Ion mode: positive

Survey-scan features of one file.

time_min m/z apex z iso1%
4.90 182.186 3.7e2 - -
4.90 358.104 4.9e2 1 18
4.90 435.018 2.2e2 - -
4.91 737.072 6.1e3 1 34
4.91 207.047 2.0e3 - -
4.91 735.074 1.3e3 1 41
4.91 730.072 8.7e2 1 45
4.91 363.059 7.5e2 1 20
4.91 207.406 5.3e2 - -
4.91 734.069 4.5e2 - -
4.91 379.034 4.4e2 - -
4.91 395.001 3.7e2 - -
4.91 436.007 3.3e2 1 29
4.91 531.018 3.2e2 1 22
4.92 396.995 1.5e3 1 21
4.92 748.080 2.1e2 1 49
4.93 690.183 4.5e2 1 41
4.93 435.014 2.1e2 - -
4.94 350.106 1.4e3 1 24
4.94 574.024 1.2e3 1 28
4.94 160.040 3.5e2 - -
4.94 572.024 2.2e2 1 50
4.94 180.030 2.1e2 - -
4.95 178.027 1.1e3 - -
4.95 179.035 2.0e2 - -
4.96 279.956 2.3e2 - -
5.01 469.116 3.6e2 1 27
5.01 485.111 2.1e2 1 31
5.23 520.018 3.2e2 - -
5.37 575.166 7.1e2 1 33
5.64 202.121 2.8e2 - -
5.67 603.273 2.2e2 1 42
5.83 192.047 2.7e2 1 13
5.96 536.026 3.7e2 - -
5.97 534.034 6.8e2 - -
5.97 236.108 4.7e2 - -
5.97 355.110 4.2e2 1 21
5.97 536.031 3.8e2 - -
5.97 337.099 2.6e2 - -
5.97 398.159 2.4e2 - -
5.97 454.079 2.4e2 - -
5.97 488.124 2.0e2 - -
5.98 325.100 4.7e2 1 23
6.06 115.963 3.4e2 - -
6.09 543.197 3.5e2 - -
6.23 342.256 2.1e2 1 23
6.27 543.198 3.6e2 1 28
6.32 397.034 5.6e2 1 21
6.33 525.187 2.9e2 1 34
6.58 397.035 2.6e2 - -
7.09 163.034 4.1e2 - -
7.46 221.171 3.0e2 1 16
7.47 220.163 5.6e2 - -
7.47 277.233 3.6e2 1 21
7.53 220.077 4.3e2 - -
7.73 143.958 2.1e2 - -
8.01 521.108 3.0e2 1 28
8.02 408.983 2.1e2 - -
8.18 477.219 1.9e3 1 37
8.33 234.088 1.2e3 1 21
9.25 288.284 4.0e2 1 23
9.70 209.186 2.4e2 - -
9.75 621.265 2.3e2 - -
10.76 100.506 4.9e2 - -
10.94 456.669 4.4e2 2 61
11.22 520.333 2.0e2 1 31
11.83 111.016 5.2e2 - -
11.83 112.014 2.2e2 - -
11.89 496.332 2.2e2 1 25
12.15 673.228 6.2e2 1 52
12.15 689.241 3.4e2 - -
12.15 637.259 2.6e2 - -
12.16 657.216 9.2e2 1 54
12.16 691.224 2.3e2 1 51
12.40 689.253 3.1e2 - -
12.40 674.236 3.0e2 - -
12.41 673.241 5.3e2 - -
12.41 638.265 2.8e2 - -
12.44 707.251 2.1e2 - -
12.46 689.246 2.7e2 - -
12.52 673.233 4.9e2 - -
12.53 689.237 2.4e2 - -
12.65 149.021 2.5e2 - -
12.67 529.345 3.5e2 - -
12.80 409.266 2.8e2 - -
13.24 656.273 4.2e2 - -
13.24 637.258 2.5e2 - -
13.25 621.264 2.1e2 - -
13.26 640.277 4.5e2 1 46
13.26 638.264 2.8e2 - -
13.27 658.287 2.6e2 - -
13.28 655.268 7.2e2 - -
13.33 657.282 6.2e2 - -
13.35 689.276 2.9e2 1 45
13.50 541.382 3.3e2 - -
13.50 470.202 3.2e2 2 59
13.50 559.391 2.4e2 1 36
13.51 673.277 3.5e2 - -
13.52 639.272 1.0e3 - -
13.55 469.272 3.7e2 - -
13.56 721.371 2.0e2 2 59
13.56 376.160 2.0e2 - -
13.56 513.348 1.3e3 1 37
13.56 531.360 6.3e2 - -
13.57 375.161 3.4e2 2 49
13.57 693.413 2.5e2 1 49
13.58 607.249 4.7e2 1 38
13.59 715.394 6.8e2 1 44
13.61 861.488 2.2e2 1 55
13.91 557.376 2.3e2 - -
13.94 671.283 4.2e2 1 43
13.99 759.436 2.6e2 - -
14.08 605.361 3.5e2 1 39
14.08 761.472 2.7e2 1 48
14.08 840.537 2.3e2 1 51
14.08 826.519 2.0e2 1 51
14.09 817.458 1.0e3 1 50
14.09 812.507 8.1e2 1 49
14.09 461.319 3.2e2 1 38
14.09 833.429 2.8e2 1 48
14.09 623.370 2.3e2 1 48
14.09 815.443 2.0e2 2 60
14.10 801.467 6.9e2 - -
14.10 627.452 2.1e2 1 43
14.16 778.526 7.1e2 1 51
14.16 581.401 6.4e2 1 56
14.16 599.405 1.9e3 - -
14.16 583.407 7.8e2 1 47
14.16 634.410 3.4e2 - -
14.17 600.405 4.6e3 1 56
14.18 663.403 2.1e2 - -
14.19 617.411 8.2e2 1 43
14.19 633.406 7.2e2 - -
14.19 796.510 4.3e2 1 51
14.19 743.464 3.0e2 - -
14.19 645.395 2.1e2 - -
14.20 383.250 2.7e2 1 34
14.21 802.470 3.3e2 - -
14.21 565.396 2.5e2 - -
14.21 835.413 2.2e2 1 49
14.21 598.400 2.1e2 - -
14.22 469.273 2.3e2 - -
14.23 501.349 4.7e2 1 36
14.24 615.403 6.6e2 - -
14.25 487.334 3.0e2 1 30
14.32 616.405 6.3e2 - -
14.32 597.396 3.4e2 - -
14.36 655.267 1.8e3 1 43
14.42 671.281 2.1e2 - -
14.43 653.252 7.4e2 1 67
14.53 799.452 8.3e2 - -
14.53 637.258 4.2e2 1 45
14.54 597.406 6.9e2 1 42
14.54 795.497 2.1e2 - -
14.54 815.430 2.1e2 1 54
14.54 581.407 2.0e2 - -
14.54 796.509 2.1e2 - -
14.56 794.498 3.8e2 - -
14.57 601.417 2.5e2 1 39
14.58 599.410 7.1e2 - -
14.59 617.412 4.9e2 1 41
14.61 600.411 4.8e2 - -
14.61 759.446 2.2e2 - -
14.65 817.451 2.7e2 - -
14.66 627.271 2.1e2 1 41
14.69 743.425 9.4e2 1 48
14.69 541.379 8.7e2 1 43
14.69 263.412 3.6e2 - -
14.70 263.247 2.0e3 - -
14.70 263.735 6.1e2 - -
14.70 559.389 5.9e2 1 39
14.70 262.948 4.1e2 - -
14.70 263.625 3.7e2 - -
14.70 263.078 3.3e2 - -
14.70 264.076 3.1e2 - -
14.71 264.258 4.4e2 - -
14.71 738.470 2.3e2 1 52
14.71 721.441 2.1e2 - -
14.72 262.715 1.1e3 - -
14.72 261.240 3.8e2 - -
14.73 262.629 1.3e3 - -
14.73 220.162 9.1e2 - -
14.73 277.238 2.9e2 - -
14.74 759.420 3.1e2 - -
14.75 799.451 9.6e2 1 50
14.76 794.494 3.9e2 - -
14.76 221.171 3.9e2 - -
14.76 687.289 2.1e2 1 43
14.78 815.443 2.1e2 - -
14.79 262.223 2.4e3 - -
14.79 795.497 1.9e2 - -
14.83 282.272 8.9e2 1 25
14.92 846.494 2.2e2 - -
14.92 829.498 2.2e2 1 56
14.93 609.262 2.9e2 - -
14.95 627.458 2.7e2 - -
14.95 677.193 2.0e2 - -
14.96 986.593 5.4e2 1 55
14.97 643.251 4.1e2 1 43
14.97 1007.524 2.2e2 - -
